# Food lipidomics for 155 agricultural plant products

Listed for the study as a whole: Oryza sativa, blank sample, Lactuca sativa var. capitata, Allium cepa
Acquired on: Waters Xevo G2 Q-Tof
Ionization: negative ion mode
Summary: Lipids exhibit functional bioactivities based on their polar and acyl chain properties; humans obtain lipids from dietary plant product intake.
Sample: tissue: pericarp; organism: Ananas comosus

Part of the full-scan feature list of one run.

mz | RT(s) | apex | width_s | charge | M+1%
1345.846 | 302 | 6.7e2 | 1 | - | -
702.521 | 302 | 5.3e2 | 3 | - | -
173.006 | 302 | 3.2e2 | 2 | - | -
1440.835 | 302 | 2.3e2 | 3 | - | -
760.488 | 302 | 2.1e2 | 3 | - | -
828.657 | 302 | 8.2e2 | 2 | - | -
191.020 | 302 | 8.4e2 | 7 | - | -
687.517 | 302 | 4.4e2 | 3 | - | -
121.035 | 302 | 3.2e2 | 1 | - | -
802.561 | 302 | 2.8e2 | 2 | - | -
1406.865 | 303 | 2.3e2 | 2 | - | -
854.607 | 303 | 3.5e2 | 2 | - | -
544.472 | 303 | 3.1e2 | 3 | - | -
828.552 | 303 | 3.0e2 | 2 | - | -
803.601 | 303 | 2.3e2 | 2 | - | -
122.034 | 303 | 2.1e2 | 2 | - | -
875.659 | 303 | 5.4e2 | 1 | - | -
701.508 | 303 | 4.7e2 | 2 | - | -
1068.731 | 303 | 4.0e2 | 4 | - | -
758.464 | 303 | 2.8e2 | 3 | - | -
1005.734 | 303 | 6.6e2 | 3 | - | -
130.039 | 303 | 3.3e2 | 2 | - | -
772.568 | 303 | 2.7e2 | 2 | - | -
173.010 | 303 | 2.6e2 | 4 | - | -
543.467 | 304 | 6.4e2 | 3 | - | -
1004.726 | 304 | 6.2e2 | 3 | - | -
1052.734 | 304 | 4.1e2 | 2 | - | -
760.628 | 304 | 3.2e2 | 3 | - | -
197.805 | 304 | 2.1e2 | 4 | - | -
762.497 | 304 | 2.1e2 | 2 | - | -
891.651 | 304 | 7.0e2 | 4 | - | -
299.205 | 304 | 4.9e2 | 3 | - | -
320.713 | 304 | 4.3e2 | 2 | - | -
1389.841 | 304 | 4.0e2 | 1 | - | -
865.639 | 304 | 3.5e2 | 3 | - | -
111.010 | 304 | 3.2e2 | 7 | - | -
533.429 | 304 | 2.4e2 | 3 | - | -
805.579 | 304 | 3.5e2 | 4 | - | -
1031.688 | 304 | 2.6e2 | 1 | - | -
735.467 | 304 | 2.5e2 | 5 | - | -
197.810 | 304 | 2.6e2 | 4 | - | -
736.470 | 304 | 2.5e2 | 2 | - | -
686.529 | 305 | 7.9e2 | 1 | - | -
612.554 | 305 | 3.3e2 | 1 | - | -
195.812 | 305 | 2.3e2 | 3 | - | -
154.998 | 305 | 2.2e2 | 2 | - | -
115.003 | 305 | 5.9e2 | 3 | - | -
702.511 | 305 | 3.0e2 | 2 | - | -
159.977 | 305 | 2.4e2 | 2 | - | -
148.055 | 306 | 4.4e2 | 2 | - | -
1041.703 | 306 | 4.4e2 | 2 | 1 | 102
822.575 | 306 | 4.3e2 | 3 | - | -
701.504 | 306 | 3.8e2 | 2 | - | -
1164.705 | 306 | 3.0e2 | 1 | - | -
142.879 | 306 | 2.3e2 | 2 | - | -
1004.735 | 306 | 5.8e2 | 2 | - | -
756.452 | 306 | 5.0e2 | 3 | - | -
144.883 | 306 | 4.4e2 | 4 | - | -
834.631 | 306 | 3.4e2 | 2 | - | -
538.490 | 306 | 3.0e2 | 3 | - | -
676.497 | 306 | 2.3e2 | 2 | - | -
322.715 | 306 | 5.8e2 | 5 | - | -
820.573 | 306 | 4.4e2 | 2 | - | -
101.934 | 306 | 3.4e2 | 2 | - | -
748.559 | 306 | 2.8e2 | 3 | - | -
123.055 | 306 | 2.7e2 | 2 | - | -
156.981 | 306 | 2.0e2 | 2 | - | -
1032.698 | 306 | 2.0e2 | 4 | - | -
136.050 | 306 | 2.2e2 | 2 | - | -
731.575 | 307 | 6.8e2 | 2 | - | -
802.555 | 307 | 5.6e2 | 2 | - | -
670.454 | 307 | 5.5e2 | 6 | - | -
891.564 | 307 | 3.1e2 | 1 | - | -
1067.727 | 307 | 2.3e2 | 2 | - | -
888.595 | 307 | 3.7e2 | 1 | - | -
721.539 | 307 | 3.2e2 | 2 | - | -
159.974 | 307 | 3.2e2 | 5 | - | -
732.561 | 307 | 3.4e2 | 2 | - | -
485.403 | 307 | 2.7e2 | 3 | - | -
834.605 | 307 | 2.4e2 | 3 | - | -
694.443 | 307 | 2.2e2 | 2 | - | -
701.519 | 307 | 2.1e2 | 3 | - | -
828.579 | 307 | 2.1e2 | 3 | - | -
944.573 | 307 | 2.1e2 | 2 | - | -
862.653 | 307 | 2.8e2 | 2 | - | -
846.598 | 308 | 8.4e2 | 3 | - | -
819.577 | 308 | 8.3e2 | 3 | - | -
843.596 | 308 | 7.4e2 | 1 | - | -
831.605 | 308 | 6.5e2 | 3 | - | -
191.017 | 308 | 7.3e2 | 3 | - | -
122.037 | 308 | 2.4e2 | 2 | - | -
847.575 | 308 | 5.5e2 | 2 | - | -
884.536 | 308 | 2.6e2 | 2 | - | -
832.600 | 308 | 7.4e2 | 3 | - | -
792.637 | 308 | 7.1e2 | 5 | - | -
485.393 | 308 | 3.8e2 | 2 | - | -
116.927 | 308 | 2.4e2 | 2 | - | -
734.485 | 308 | 2.4e2 | 2 | - | -
762.493 | 308 | 2.3e2 | 3 | - | -
869.626 | 309 | 6.0e2 | 3 | - | -
528.441 | 309 | 3.6e2 | 3 | - | -
859.618 | 309 | 3.4e2 | 3 | - | -
1180.804 | 309 | 8.0e2 | 4 | 1 | 80
833.622 | 309 | 3.2e2 | 1 | - | -
875.592 | 309 | 2.3e2 | 3 | - | -
760.482 | 309 | 2.0e2 | 3 | - | -
1216.765 | 309 | 4.4e2 | 3 | - | -
854.596 | 309 | 2.9e2 | 1 | - | -
1216.779 | 309 | 5.3e2 | 2 | - | -
819.568 | 309 | 4.2e2 | 2 | - | -
299.203 | 310 | 4.2e2 | 4 | - | -
337.048 | 310 | 3.1e2 | 3 | - | -
696.461 | 310 | 6.0e2 | 3 | - | -
627.566 | 310 | 5.0e2 | 4 | - | -
101.928 | 310 | 4.0e2 | 2 | - | -
197.805 | 310 | 3.7e2 | 5 | - | -
890.595 | 310 | 2.8e2 | 2 | - | -
1182.807 | 310 | 2.2e2 | 2 | - | -
195.811 | 310 | 4.8e2 | 2 | - | -
134.038 | 310 | 2.3e2 | 2 | - | -
821.562 | 310 | 2.2e2 | 4 | - | -
107.024 | 311 | 3.5e2 | 2 | - | -
570.493 | 311 | 3.4e2 | 2 | - | -
685.490 | 311 | 3.0e2 | 2 | - | -
119.025 | 311 | 2.5e2 | 2 | - | -
966.570 | 311 | 3.0e2 | 3 | - | -
828.577 | 311 | 3.6e2 | 3 | - | -
123.055 | 311 | 2.4e2 | 3 | - | -
1226.818 | 311 | 2.1e2 | 2 | - | -
870.613 | 311 | 6.6e2 | 5 | - | -
802.548 | 311 | 2.7e2 | 3 | - | -
849.616 | 312 | 5.1e2 | 1 | - | -
615.462 | 312 | 3.8e2 | 3 | - | -
970.637 | 312 | 2.8e2 | 1 | - | -
848.625 | 312 | 4.6e2 | 2 | - | -
747.606 | 312 | 4.4e2 | 2 | - | -
810.653 | 312 | 2.4e2 | 1 | - | -
320.711 | 312 | 3.7e2 | 2 | - | -
675.487 | 312 | 2.5e2 | 5 | - | -
722.587 | 312 | 2.4e2 | 3 | - | -
700.500 | 312 | 7.3e2 | 9 | - | -
858.627 | 312 | 5.7e2 | 5 | 1 | 72
121.038 | 312 | 4.6e2 | 2 | - | -
173.008 | 312 | 4.1e2 | 11 | - | -
802.571 | 312 | 2.6e2 | 2 | - | -
148.055 | 312 | 2.3e2 | 3 | - | -
698.489 | 313 | 7.8e2 | 2 | - | -
873.647 | 313 | 3.6e2 | 5 | - | -
734.464 | 313 | 2.7e2 | 2 | - | -
115.002 | 313 | 6.0e2 | 3 | - | -
846.619 | 313 | 5.7e2 | 1 | - | -
830.596 | 313 | 4.6e2 | 8 | - | -
739.444 | 313 | 2.1e2 | 2 | - | -
834.664 | 313 | 3.8e2 | 1 | - | -
134.034 | 313 | 3.3e2 | 2 | - | -
1359.880 | 313 | 2.6e2 | 5 | - | -
869.604 | 314 | 8.1e2 | 2 | - | -
700.935 | 314 | 7.9e2 | 2 | - | -
1394.859 | 314 | 7.3e2 | 6 | - | -
159.978 | 314 | 3.6e2 | 2 | - | -
747.618 | 314 | 3.3e2 | 2 | - | -
1420.860 | 314 | 3.1e2 | 4 | 1 | 79
123.057 | 314 | 2.1e2 | 2 | - | -
1395.845 | 314 | 3.7e2 | 2 | - | -
111.006 | 314 | 2.6e2 | 4 | - | -
561.455 | 314 | 2.7e2 | 2 | - | -
701.436 | 314 | 8.3e2 | 2 | 2 | 49
696.468 | 314 | 5.8e2 | 5 | - | -
678.931 | 314 | 4.7e2 | 3 | - | -
998.724 | 315 | 7.1e2 | 5 | 1 | 88
805.591 | 315 | 2.7e2 | 3 | - | -
724.429 | 315 | 2.7e2 | 2 | - | -
675.497 | 315 | 2.1e2 | 3 | - | -
1419.859 | 315 | 5.3e2 | 3 | - | -
115.000 | 315 | 3.4e2 | 2 | - | -
324.709 | 315 | 3.2e2 | 2 | - | -
700.926 | 315 | 6.5e2 | 3 | 1 | 62
725.423 | 315 | 3.4e2 | 4 | - | -
760.617 | 315 | 2.4e2 | 5 | - | -
928.688 | 315 | 5.2e2 | 3 | - | -
926.715 | 315 | 3.6e2 | 4 | - | -
945.676 | 315 | 2.6e2 | 3 | - | -
939.539 | 315 | 2.2e2 | 4 | - | -
956.662 | 316 | 5.4e2 | 5 | 1 | 88
937.538 | 316 | 5.0e2 | 3 | - | -
1022.523 | 316 | 5.0e2 | 6 | - | -
758.444 | 316 | 4.6e2 | 3 | - | -
932.683 | 316 | 3.8e2 | 4 | - | -
943.669 | 316 | 2.3e2 | 4 | - | -
123.054 | 316 | 4.9e2 | 2 | - | -
322.712 | 316 | 4.6e2 | 4 | - | -
144.878 | 316 | 4.2e2 | 4 | - | -
973.658 | 316 | 2.4e2 | 5 | - | -
927.696 | 317 | 7.5e2 | 4 | - | -
1020.521 | 317 | 4.5e2 | 4 | - | -
960.609 | 317 | 4.4e2 | 5 | - | -
734.467 | 318 | 2.1e2 | 5 | - | -
1517.141 | 319 | 3.2e2 | 3 | - | -
1045.698 | 319 | 8.2e2 | 3 | - | -
869.624 | 319 | 5.0e2 | 3 | - | -
1065.753 | 319 | 3.7e2 | 3 | - | -
842.581 | 319 | 2.0e2 | 2 | - | -
1045.713 | 319 | 6.5e2 | 6 | 1 | 90
891.682 | 319 | 6.2e2 | 5 | - | -
1007.709 | 319 | 5.7e2 | 2 | 1 | 53
927.680 | 319 | 4.8e2 | 5 | - | -
693.447 | 320 | 4.8e2 | 2 | - | -
1036.669 | 320 | 2.2e2 | 2 | - | -
109.039 | 320 | 7.2e2 | 2 | - | -
1064.739 | 320 | 5.1e2 | 4 | - | -
197.802 | 320 | 3.1e2 | 2 | - | -
159.973 | 320 | 2.5e2 | 3 | - | -
1231.792 | 320 | 4.2e2 | 4 | - | -
111.010 | 320 | 3.4e2 | 6 | - | -
736.489 | 320 | 3.9e2 | 4 | - | -
903.676 | 320 | 2.8e2 | 3 | - | -
163.067 | 320 | 2.2e2 | 1 | - | -
863.600 | 320 | 2.2e2 | 2 | - | -
1035.666 | 321 | 3.0e2 | 2 | - | -
832.602 | 321 | 2.8e2 | 2 | - | -
904.591 | 321 | 4.4e2 | 2 | - | -
144.882 | 321 | 3.3e2 | 2 | - | -
862.595 | 321 | 3.1e2 | 2 | - | -
106.039 | 321 | 2.4e2 | 2 | - | -
717.587 | 321 | 2.2e2 | 6 | - | -
111.006 | 321 | 4.4e2 | 2 | - | -
1230.779 | 321 | 3.9e2 | 2 | - | -
869.613 | 321 | 3.5e2 | 2 | - | -
700.612 | 321 | 3.4e2 | 2 | - | -
107.026 | 321 | 2.8e2 | 5 | - | -
727.566 | 321 | 2.0e2 | 2 | - | -
704.545 | 322 | 8.3e2 | 3 | - | -
696.467 | 322 | 5.8e2 | 2 | - | -
142.885 | 322 | 4.5e2 | 2 | - | -
701.513 | 322 | 2.6e2 | 2 | - | -
873.639 | 322 | 2.3e2 | 2 | - | -
902.620 | 322 | 4.7e2 | 2 | - | -
121.041 | 322 | 2.3e2 | 2 | - | -
322.718 | 322 | 6.1e2 | 3 | - | -
1257.808 | 322 | 4.5e2 | 2 | - | -
1195.810 | 322 | 5.4e2 | 3 | 1 | 58
299.196 | 322 | 4.2e2 | 8 | - | -
795.456 | 322 | 2.9e2 | 2 | - | -
159.977 | 323 | 4.4e2 | 1 | - | -
1240.822 | 323 | 4.3e2 | 5 | - | -
320.710 | 323 | 3.2e2 | 3 | - | -
675.501 | 323 | 2.9e2 | 3 | - | -
873.622 | 323 | 6.8e2 | 1 | - | -
705.530 | 323 | 5.9e2 | 7 | 1 | 54
827.538 | 323 | 5.8e2 | 4 | - | -
696.460 | 323 | 4.3e2 | 11 | - | -
774.629 | 323 | 3.3e2 | 2 | - | -
772.590 | 323 | 3.0e2 | 5 | - | -
195.815 | 323 | 2.6e2 | 2 | - | -
844.606 | 323 | 2.3e2 | 2 | - | -
101.934 | 324 | 3.1e2 | 4 | - | -
693.454 | 324 | 2.9e2 | 3 | - | -
830.588 | 324 | 2.8e2 | 2 | - | -
134.033 | 324 | 2.7e2 | 3 | - | -
701.538 | 324 | 2.7e2 | 3 | - | -
320.716 | 324 | 7.5e2 | 4 | - | -
731.561 | 324 | 5.4e2 | 4 | 1 | 32
1011.692 | 324 | 3.8e2 | 1 | - | -
115.001 | 325 | 7.0e2 | 2 | - | -
698.481 | 325 | 5.6e2 | 9 | - | -
144.880 | 325 | 5.5e2 | 5 | - | -
670.455 | 325 | 4.5e2 | 4 | - | -
337.052 | 325 | 2.2e2 | 5 | - | -
700.500 | 326 | 6.1e2 | 4 | - | -
922.643 | 326 | 5.3e2 | 5 | - | -
123.054 | 326 | 4.3e2 | 3 | - | -
159.980 | 326 | 2.8e2 | 5 | - | -
984.648 | 326 | 6.9e2 | 4 | 1 | 86
968.581 | 326 | 4.7e2 | 3 | - | -
796.593 | 327 | 5.2e2 | 5 | - | -
191.022 | 327 | 3.4e2 | 4 | - | -
1012.688 | 327 | 2.0e2 | 3 | - | -
1022.712 | 328 | 6.3e2 | 6 | - | -
766.624 | 328 | 5.2e2 | 5 | - | -
765.617 | 328 | 4.6e2 | 4 | - | -
111.009 | 328 | 3.0e2 | 5 | - | -
804.579 | 328 | 2.5e2 | 5 | - | -
976.719 | 328 | 2.3e2 | 4 | - | -
913.685 | 328 | 2.2e2 | 4 | - | -
974.734 | 329 | 4.0e2 | 6 | - | -
704.538 | 329 | 3.8e2 | 4 | - | -
873.634 | 329 | 3.5e2 | 8 | - | -
986.660 | 329 | 3.2e2 | 5 | - | -
970.571 | 329 | 2.8e2 | 8 | - | -
173.009 | 330 | 3.3e2 | 6 | - | -
485.284 | 330 | 3.0e2 | 7 | - | -
136.052 | 330 | 2.7e2 | 5 | - | -
811.618 | 330 | 6.0e2 | 2 | - | -
322.713 | 330 | 5.1e2 | 11 | - | -
868.622 | 330 | 4.0e2 | 3 | - | -
970.686 | 331 | 6.5e2 | 4 | - | -
1036.558 | 331 | 5.2e2 | 3 | 1 | 66
693.458 | 331 | 4.9e2 | 9 | - | -
940.714 | 331 | 4.3e2 | 5 | - | -
734.458 | 331 | 4.0e2 | 5 | - | -
144.924 | 331 | 3.6e2 | 2 | - | -
990.713 | 331 | 6.8e2 | 3 | - | -
977.645 | 331 | 2.6e2 | 4 | - | -
830.593 | 332 | 3.5e2 | 5 | - | -
1072.728 | 332 | 3.2e2 | 3 | - | -
715.564 | 332 | 4.6e2 | 4 | - | -
1002.732 | 332 | 3.3e2 | 4 | - | -
1050.715 | 333 | 5.2e2 | 2 | - | -
142.883 | 333 | 5.1e2 | 2 | - | -
1069.749 | 333 | 4.0e2 | 3 | - | -
299.197 | 333 | 3.7e2 | 2 | - | -
759.599 | 333 | 4.4e2 | 3 | - | -
1076.703 | 333 | 3.6e2 | 3 | - | -
102.934 | 333 | 2.2e2 | 3 | - | -
115.004 | 333 | 5.4e2 | 3 | - | -
1036.534 | 333 | 3.8e2 | 3 | - | -
891.692 | 333 | 2.1e2 | 2 | - | -
674.474 | 333 | 6.0e2 | 2 | - | -
987.641 | 333 | 2.6e2 | 3 | - | -
873.680 | 334 | 4.2e2 | 3 | - | -
111.009 | 334 | 3.2e2 | 2 | - | -
928.578 | 334 | 2.3e2 | 2 | - | -
731.558 | 334 | 3.1e2 | 3 | - | -
701.503 | 334 | 3.0e2 | 4 | - | -
872.691 | 334 | 6.0e2 | 2 | - | -
769.432 | 334 | 2.1e2 | 2 | - | -
672.464 | 334 | 7.7e2 | 2 | - | -
818.669 | 334 | 7.1e2 | 4 | 1 | 62
889.665 | 334 | 6.6e2 | 3 | 1 | 73
191.020 | 334 | 6.1e2 | 8 | - | -
862.655 | 334 | 5.6e2 | 3 | - | -
987.675 | 334 | 4.0e2 | 2 | - | -
142.880 | 334 | 3.4e2 | 2 | - | -
116.927 | 334 | 3.4e2 | 1 | - | -
1068.738 | 334 | 2.8e2 | 5 | - | -
1048.727 | 335 | 2.3e2 | 2 | - | -
1047.742 | 335 | 3.2e2 | 3 | - | -
1049.716 | 335 | 2.7e2 | 3 | - | -
883.558 | 335 | 2.4e2 | 2 | - | -
805.563 | 335 | 2.4e2 | 3 | - | -
668.614 | 336 | 2.9e2 | 2 | - | -
970.554 | 336 | 2.4e2 | 6 | - | -
123.056 | 336 | 2.0e2 | 4 | - | -
675.491 | 336 | 2.6e2 | 2 | - | -
700.502 | 336 | 6.9e2 | 3 | - | -
863.665 | 336 | 4.2e2 | 1 | - | -
858.624 | 336 | 3.7e2 | 2 | - | -
759.609 | 336 | 7.3e2 | 1 | - | -
693.442 | 337 | 4.9e2 | 2 | - | -
704.589 | 337 | 3.7e2 | 1 | - | -
715.625 | 337 | 3.6e2 | 2 | - | -
111.008 | 337 | 3.2e2 | 3 | - | -
804.584 | 337 | 2.4e2 | 2 | - | -
763.503 | 337 | 2.1e2 | 3 | - | -
195.811 | 337 | 3.8e2 | 7 | - | -
968.589 | 337 | 2.5e2 | 3 | - | -
864.659 | 337 | 2.5e2 | 1 | - | -
134.892 | 337 | 2.3e2 | 4 | - | -
715.633 | 337 | 4.2e2 | 4 | - | -
756.437 | 337 | 2.5e2 | 3 | - | -
714.620 | 338 | 6.4e2 | 2 | - | -
704.604 | 338 | 4.8e2 | 3 | - | -
856.588 | 338 | 3.1e2 | 2 | - | -
187.943 | 338 | 3.0e2 | 2 | - | -
561.475 | 338 | 2.7e2 | 2 | - | -
955.614 | 338 | 2.3e2 | 3 | - | -
668.622 | 338 | 3.3e2 | 1 | - | -
734.464 | 338 | 2.9e2 | 2 | - | -
701.512 | 338 | 2.1e2 | 5 | - | -
828.599 | 338 | 6.7e2 | 3 | - | -
514.438 | 338 | 5.4e2 | 2 | - | -
197.808 | 338 | 5.3e2 | 2 | - | -
144.877 | 338 | 3.7e2 | 2 | - | -
731.610 | 338 | 6.7e2 | 3 | - | -
706.597 | 338 | 3.2e2 | 1 | - | -
868.610 | 338 | 2.8e2 | 3 | - | -
322.717 | 339 | 5.2e2 | 4 | - | -
804.580 | 339 | 3.4e2 | 2 | - | -
136.052 | 339 | 2.0e2 | 2 | - | -
829.594 | 339 | 3.7e2 | 3 | - | -
751.554 | 339 | 3.4e2 | 2 | - | -
810.596 | 339 | 3.1e2 | 2 | - | -
883.662 | 339 | 5.2e2 | 2 | - | -
696.475 | 339 | 7.8e2 | 3 | - | -
1054.733 | 339 | 5.6e2 | 1 | - | -
1053.721 | 339 | 4.6e2 | 2 | - | -
561.465 | 339 | 3.9e2 | 3 | - | -
736.470 | 339 | 3.4e2 | 2 | - | -
898.629 | 339 | 2.6e2 | 2 | - | -
599.531 | 340 | 5.6e2 | 2 | - | -
111.012 | 340 | 2.5e2 | 3 | - | -
869.635 | 340 | 5.9e2 | 1 | - | -
998.659 | 340 | 5.7e2 | 2 | - | -
144.882 | 340 | 5.1e2 | 7 | - | -
875.664 | 340 | 6.4e2 | 2 | - | -
714.640 | 340 | 6.4e2 | 3 | - | -
137.038 | 340 | 6.1e2 | 2 | - | -
1027.732 | 340 | 4.3e2 | 3 | - | -
846.656 | 340 | 4.3e2 | 2 | - | -
921.683 | 340 | 3.0e2 | 2 | - | -
